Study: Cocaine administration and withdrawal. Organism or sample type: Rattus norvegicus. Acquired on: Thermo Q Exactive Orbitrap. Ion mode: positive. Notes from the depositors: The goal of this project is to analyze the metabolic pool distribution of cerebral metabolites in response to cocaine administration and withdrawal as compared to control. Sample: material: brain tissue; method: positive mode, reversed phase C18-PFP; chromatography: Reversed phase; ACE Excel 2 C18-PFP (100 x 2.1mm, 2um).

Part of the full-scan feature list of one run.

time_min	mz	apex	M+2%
3.14	921.0	9.0e4	-
3.14	907.1	7.4e4	-
3.14	773.1	7.2e4	-
3.14	378.2	6.8e4	-
3.14	173.1	6.6e4	-
3.14	638.8	6.4e4	-
3.14	738.4	5.8e4	-
3.14	798.9	5.7e4	-
3.14	857.9	5.2e4	-
3.14	954.9	4.6e4	-
3.14	556.2	4.3e4	-
3.14	659.5	4.2e4	-
3.14	600.0	4.1e4	-
3.14	653.7	3.8e4	-
3.14	635.6	3.7e4	-
3.14	783.4	3.6e4	-
3.14	628.9	3.6e4	-
3.14	966.6	3.3e4	-
3.15	993.1	1.1e5	-
3.15	171.0	1.1e5	-
3.15	786.0	1.0e5	-
3.15	904.2	1.0e5	-
3.15	692.7	1.0e5	-
3.15	811.7	8.6e4	-
3.15	726.2	8.3e4	-
3.15	138.2	7.9e4	-
3.15	934.6	7.4e4	-
3.15	348.2	7.0e4	-
3.15	864.2	6.9e4	-
3.15	768.6	6.9e4	-
3.15	868.6	6.8e4	-
3.15	156.1	6.4e4	-
3.15	737.2	6.4e4	-
3.15	785.0	6.1e4	-
3.15	879.1	4.9e4	-
3.15	681.8	4.8e4	-
3.15	869.2	4.5e4	-
3.15	968.6	4.4e4	-
3.15	827.4	3.6e4	-
3.15	672.4	3.5e4	-
3.16	763.4	1.6e5	-
3.16	770.9	1.3e5	-
3.16	726.7	1.3e5	-
3.16	727.6	1.0e5	-
3.16	695.1	1.0e5	-
3.16	908.1	9.8e4	-
3.16	734.1	9.1e4	-
3.16	739.7	9.0e4	-
3.16	805.6	9.0e4	-
3.16	608.0	7.9e4	-
3.16	759.9	7.8e4	-
3.16	809.9	7.7e4	-
3.16	849.2	7.1e4	-
3.16	779.7	7.1e4	-
3.16	694.4	6.5e4	-
3.16	614.7	6.0e4	-
3.16	750.6	5.3e4	-
3.16	830.1	5.2e4	-
3.16	725.3	4.9e4	-
3.16	836.9	4.6e4	-
3.16	784.0	4.6e4	-
3.16	782.1	4.4e4	-
3.16	634.2	4.4e4	-
3.16	707.5	4.3e4	-
3.16	818.1	4.3e4	-
3.16	644.6	4.0e4	-
3.16	880.9	3.8e4	-
3.16	936.2	3.5e4	-
3.16	965.6	3.3e4	-
3.16	618.4	3.2e4	-
3.17	597.0	1.5e5	-
3.17	843.8	1.2e5	-
3.17	771.5	1.1e5	-
3.17	502.2	1.0e5	-
3.17	774.0	7.9e4	-
3.17	926.3	5.7e4	-
3.17	797.4	4.7e4	-
3.17	850.9	4.7e4	-
3.17	652.9	4.3e4	-
3.17	748.6	4.1e4	-
3.17	686.3	4.0e4	-
3.17	861.8	3.5e4	-
3.17	605.9	9.2e4	-
3.17	761.9	7.7e4	-
3.17	909.4	6.8e4	-
3.17	925.8	5.3e4	-
3.17	188.1	4.8e4	-
3.17	712.1	4.0e4	-
3.17	561.8	3.8e4	-
3.17	681.0	3.7e4	-
3.17	866.2	3.6e4	-
3.18	293.3	6.8e4	-
3.18	754.5	5.4e4	-
3.18	104.2	4.9e4	-
3.18	148.2	4.5e4	-
3.18	683.1	4.4e4	-
3.18	751.4	4.3e4	-
3.18	213.1	4.2e4	-
3.18	128.2	3.5e4	-
3.19	540.2	5.3e4	-
3.19	797.1	4.7e4	-
3.19	967.7	3.6e4	-
3.19	277.1	3.6e4	-
3.19	249.2	6.6e4	-
3.19	826.6	6.4e4	-
3.19	755.3	4.7e4	-
3.19	705.6	3.9e4	-
3.19	859.5	3.3e4	-
3.20	770.1	1.4e5	-
3.20	769.3	1.3e5	-
3.20	583.6	7.5e4	-
3.20	876.2	4.5e4	-
3.20	877.2	4.1e4	-
3.20	592.4	3.5e4	-
3.21	319.3	1.1e5	-
3.21	961.2	8.1e4	-
3.21	602.7	5.0e4	-
3.21	846.8	4.5e4	-
3.21	525.5	3.5e4	-
3.21	787.4	3.3e4	-
3.21	753.5	9.2e4	-
3.21	263.3	7.9e4	-
3.21	839.5	5.4e4	-
3.21	603.0	5.4e4	-
3.21	789.9	3.8e4	-
3.21	359.3	3.6e4	-
3.21	661.3	3.4e4	-
3.21	479.4	3.3e4	-
3.22	583.3	1.0e5	-
3.22	588.0	4.7e4	-
3.22	912.9	3.9e4	-
3.22	766.3	3.9e4	-
3.22	874.1	3.5e4	-
3.22	927.0	3.3e4	-
3.23	721.2	1.4e5	-
3.23	792.9	6.4e4	-
3.23	713.7	5.1e4	-
3.23	855.9	4.8e4	-
3.23	820.8	4.4e4	-
3.23	712.7	4.3e4	-
3.23	907.7	4.2e4	-
3.23	915.3	4.1e4	-
3.23	362.2	3.9e4	-
3.23	935.8	3.4e4	-
3.23	763.6	1.0e5	-
3.23	174.2	6.2e4	-
3.23	792.5	5.1e4	-
3.23	713.2	3.9e4	-
3.23	412.2	3.3e4	-
3.23	361.2	3.3e4	-
3.24	785.3	1.3e5	-
3.24	582.6	7.5e4	-
3.24	698.2	5.7e4	-
3.24	923.5	4.8e4	-
3.24	938.5	4.5e4	-
3.24	764.3	4.5e4	-
3.24	729.7	4.4e4	-
3.24	730.4	4.0e4	-
3.24	604.7	3.7e4	-
3.24	781.9	3.2e4	-
3.25	718.5	1.5e5	-
3.25	897.9	1.3e5	-
3.25	723.5	7.8e4	-
3.25	940.8	7.3e4	-
3.25	911.9	6.7e4	-
3.25	706.9	5.5e4	-
3.25	678.3	5.2e4	-
3.25	938.9	5.0e4	-
3.25	808.2	4.3e4	-
3.25	704.3	4.3e4	-
3.25	495.2	4.2e4	-
3.25	909.3	4.1e4	-
3.25	900.4	4.1e4	-
3.25	771.8	4.0e4	-
3.25	777.7	3.9e4	-
3.25	987.5	3.7e4	-
3.25	95.5	6.9e4	-
3.25	904.1	5.2e4	-
3.25	715.8	4.4e4	-
3.25	496.3	4.1e4	-
3.25	783.7	3.9e4	-
3.26	892.7	1.1e5	-
3.26	678.7	4.8e4	-
3.26	641.9	3.8e4	-
3.26	727.7	3.6e4	-
3.26	813.1	3.4e4	-
3.26	316.2	3.4e4	-
3.27	746.6	7.5e4	-
3.27	315.3	4.5e4	-
3.27	802.2	4.4e4	-
3.27	757.8	4.1e4	-
3.27	743.5	5.6e4	-
3.27	722.9	4.9e4	-
3.27	749.7	3.9e4	-
3.27	718.3	3.9e4	-
3.27	659.4	3.3e4	-
3.28	860.5	1.3e5	-
3.28	688.8	7.9e4	-
3.28	745.8	5.4e4	-
3.28	206.2	3.9e4	-
3.28	865.2	3.4e4	-
3.29	194.2	8.4e4	-
3.29	666.7	6.8e4	-
3.29	901.0	6.8e4	-
3.29	622.9	5.7e4	-
3.29	872.6	4.3e4	-
3.29	933.9	3.8e4	-
3.29	804.9	3.3e4	-
3.30	730.8	6.5e4	-
3.30	177.0	5.6e4	-
3.30	247.3	4.2e4	-
3.30	744.5	3.4e4	-
3.30	834.8	3.2e4	-
3.30	733.0	1.0e5	-
3.30	621.3	5.7e4	-
3.30	866.3	4.7e4	-
3.31	731.3	9.4e4	-
3.31	732.7	9.0e4	-
3.31	248.1	6.9e4	-
3.31	894.4	5.5e4	-
3.31	100.2	4.5e4	-
3.31	931.5	3.6e4	-
3.31	275.2	3.6e4	-
3.31	143.2	3.5e4	-
3.32	743.9	7.5e4	-
3.32	218.2	7.5e4	-
3.32	803.7	6.6e4	-
3.32	303.3	6.2e4	-
3.32	187.0	5.9e4	-
3.32	759.4	4.4e4	-
3.32	764.9	3.2e4	-
3.32	762.0	6.0e4	-
3.32	811.2	4.7e4	-
3.32	918.3	4.6e4	-
3.32	649.5	4.3e4	-
3.32	141.2	3.9e4	-
3.32	945.3	3.4e4	-
3.33	661.1	4.1e4	-
3.33	917.7	3.6e4	-
3.33	879.7	3.2e4	-
3.34	462.4	4.1e4	-
3.34	818.2	3.4e4	-
3.34	463.4	3.3e4	-
3.34	768.9	1.4e5	-
3.34	807.8	5.0e4	-
3.34	648.4	4.8e4	-
3.34	810.5	4.5e4	-
3.34	812.2	4.1e4	-
3.34	914.1	3.9e4	-
3.34	333.1	3.3e4	-
3.35	794.2	9.3e4	-
3.35	782.4	7.2e4	-
3.35	635.3	6.0e4	-
3.35	231.1	4.6e4	-
3.35	278.0	4.5e4	-
3.35	702.9	4.4e4	-
3.36	150.3	1.4e5	-
3.36	846.4	6.3e4	-
3.36	934.4	4.9e4	-
3.36	350.2	4.6e4	-
3.36	682.3	4.0e4	-
3.36	808.4	4.0e4	-
3.36	788.8	1.1e5	-
3.36	280.2	4.9e4	-
3.36	925.3	4.9e4	-
3.36	911.1	3.3e4	-
3.37	197.1	9.3e4	-
3.37	707.4	7.1e4	-
3.37	214.0	5.8e4	-
3.37	924.5	5.8e4	-
3.37	594.2	4.3e4	-
3.37	851.7	3.8e4	-
3.37	343.1	3.3e4	-
3.37	677.7	3.3e4	-
3.37	317.3	3.3e4	-
3.37	718.2	3.3e4	-
3.38	839.6	1.0e5	-
3.38	804.4	6.7e4	-
3.38	175.0	4.5e4	-
3.38	378.0	4.3e4	-
3.38	155.1	4.3e4	-
3.38	787.4	4.2e4	-
3.38	875.0	3.4e4	-
3.38	803.0	1.0e5	-
3.38	859.9	8.5e4	-
3.38	802.1	6.5e4	-
3.38	645.1	6.1e4	-
3.38	788.5	6.1e4	-
3.38	877.8	5.7e4	-
3.38	897.1	3.7e4	-
3.39	95.9	1.5e5	-
3.39	617.6	1.3e5	-
3.39	948.4	5.5e4	-
3.39	841.5	5.3e4	-
3.39	896.5	4.6e4	-
3.39	679.3	3.7e4	-
3.39	315.3	3.2e4	-
3.39	777.8	3.2e4	-
3.40	313.2	1.4e5	-
3.40	757.1	1.3e5	23
3.40	656.3	6.1e4	-
3.40	874.5	5.2e4	-
3.40	791.0	4.9e4	-
3.40	756.3	3.8e4	-
3.40	894.6	3.7e4	-
3.40	921.4	3.6e4	-
3.40	838.2	4.9e4	-
3.41	837.2	4.2e4	-
3.41	866.6	4.2e4	-
3.41	292.2	3.8e4	-
3.41	819.6	3.5e4	-
3.41	976.0	3.4e4	-
3.42	184.1	1.1e5	-
3.42	125.1	3.3e4	-
3.43	244.2	5.0e4	-
3.43	849.6	3.3e4	-
3.43	247.2	9.6e4	-
3.43	264.0	5.4e4	-
3.43	964.7	4.7e4	-
3.43	144.2	3.4e4	-
3.44	882.2	9.8e4	-
3.44	469.2	7.2e4	-
3.44	377.2	6.1e4	-
3.44	372.3	5.2e4	-
3.44	873.2	5.1e4	-
3.44	940.5	4.7e4	-
3.44	923.4	4.6e4	-
3.44	972.6	3.3e4	-
3.45	886.8	7.8e4	-
3.45	95.5	7.0e4	-
3.45	699.5	3.7e4	-
3.45	701.8	3.6e4	-
3.45	891.7	3.4e4	-
3.45	475.4	1.4e5	-
3.45	876.8	9.7e4	19
3.45	581.2	7.5e4	-
3.45	719.7	7.2e4	-
3.45	709.6	7.0e4	-
3.45	885.0	5.5e4	-
3.45	700.3	5.1e4	-
3.45	930.4	4.9e4	-
3.45	932.8	4.2e4	-
3.45	880.7	4.2e4	-
3.45	735.4	3.8e4	-
3.45	959.2	3.7e4	-
3.45	953.3	3.4e4	-
3.45	970.0	3.3e4	-
3.46	696.7	1.0e5	-
3.46	729.6	1.0e5	-
3.46	708.1	7.1e4	-
3.46	884.2	6.0e4	-
3.46	208.1	5.5e4	-
3.46	892.1	5.4e4	-
3.46	931.3	5.1e4	-
3.46	920.8	4.9e4	-
3.46	886.4	4.5e4	-
3.46	714.1	3.7e4	-
3.46	700.7	3.6e4	-
3.46	940.0	3.6e4	-
3.46	947.1	3.5e4	-
3.47	911.5	7.7e4	-
3.47	162.1	5.8e4	-
3.47	746.2	5.8e4	-
3.47	875.3	4.8e4	-
3.47	652.3	1.4e5	-
3.47	96.0	1.3e5	-
3.47	726.7	7.6e4	-
3.47	326.9	5.6e4	-
3.47	318.2	3.5e4	-
3.47	862.9	3.2e4	-
3.48	773.7	4.8e4	-
3.48	316.0	3.9e4	-
3.48	869.6	3.5e4	-
3.49	166.2	1.1e5	-
3.49	310.0	1.1e5	-
3.49	657.5	7.7e4	-
3.49	311.0	5.1e4	-
3.49	611.3	4.9e4	-
3.49	748.9	4.6e4	-
3.49	298.0	3.9e4	-
3.49	759.3	3.8e4	-
3.49	928.0	3.7e4	-
3.49	449.8	9.9e4	-
3.49	959.7	9.3e4	-
3.49	604.8	9.2e4	-
3.49	425.2	7.0e4	-
3.49	744.8	6.5e4	-
3.49	580.1	6.2e4	-
3.49	785.6	5.6e4	-
3.49	379.8	5.2e4	-
3.49	416.2	5.2e4	-
3.49	427.2	4.8e4	-
3.49	296.0	4.7e4	-
3.49	773.2	4.6e4	-
3.49	926.0	4.4e4	-
3.49	607.7	4.3e4	-
3.49	742.2	3.9e4	-
3.49	893.0	3.8e4	-
3.49	437.9	3.8e4	-
3.49	797.0	3.4e4	-
